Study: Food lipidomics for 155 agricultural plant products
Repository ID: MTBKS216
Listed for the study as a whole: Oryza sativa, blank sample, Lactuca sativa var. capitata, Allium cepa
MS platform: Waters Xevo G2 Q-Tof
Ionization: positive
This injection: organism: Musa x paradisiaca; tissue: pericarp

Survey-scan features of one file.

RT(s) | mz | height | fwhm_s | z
501 | 1014.8617 | 9.7e2 | 4 | -
501 | 762.5162 | 7.3e2 | 3 | -
501 | 713.6503 | 7.2e2 | 4 | -
501 | 968.8389 | 5.0e2 | 3 | 1
502 | 761.5275 | 1.0e3 | 6 | -
502 | 902.8108 | 6.6e2 | 9 | -
502 | 704.6348 | 4.3e2 | 10 | -
502 | 257.2238 | 3.7e2 | 8 | -
502 | 129.0992 | 3.4e2 | 11 | -
503 | 711.6821 | 1.4e3 | 6 | -
503 | 853.5784 | 1.3e3 | 7 | -
503 | 149.1328 | 1.3e3 | 6 | -
503 | 203.1801 | 1.2e3 | 7 | -
503 | 330.3345 | 1.0e3 | 8 | -
503 | 177.1639 | 1.0e3 | 7 | -
503 | 713.6929 | 7.1e2 | 6 | -
503 | 806.7526 | 7.0e2 | 6 | -
503 | 381.3541 | 6.4e2 | 10 | -
503 | 731.6543 | 6.1e2 | 6 | -
503 | 810.7012 | 5.3e2 | 10 | -
503 | 163.1442 | 5.2e2 | 8 | -
503 | 325.2949 | 5.1e2 | 6 | -
503 | 137.1312 | 4.9e2 | 9 | -
503 | 779.4816 | 4.9e2 | 8 | -
505 | 327.3064 | 1.6e3 | 6 | -
505 | 765.7310 | 1.2e3 | 8 | -
505 | 219.2100 | 1.1e3 | 8 | -
505 | 863.7843 | 1.1e3 | 10 | 1
505 | 205.1928 | 9.7e2 | 7 | -
505 | 824.7498 | 8.6e2 | 9 | -
505 | 191.1798 | 8.6e2 | 9 | -
505 | 695.5742 | 8.4e2 | 7 | -
505 | 271.2418 | 8.2e2 | 8 | -
505 | 279.2322 | 6.7e2 | 8 | -
505 | 776.7323 | 6.7e2 | 5 | -
505 | 714.5100 | 5.6e2 | 9 | -
505 | 758.5714 | 4.1e2 | 7 | -
505 | 243.2107 | 3.6e2 | 8 | -
505 | 781.4990 | 3.3e2 | 10 | -
505 | 393.3474 | 3.3e2 | 10 | -
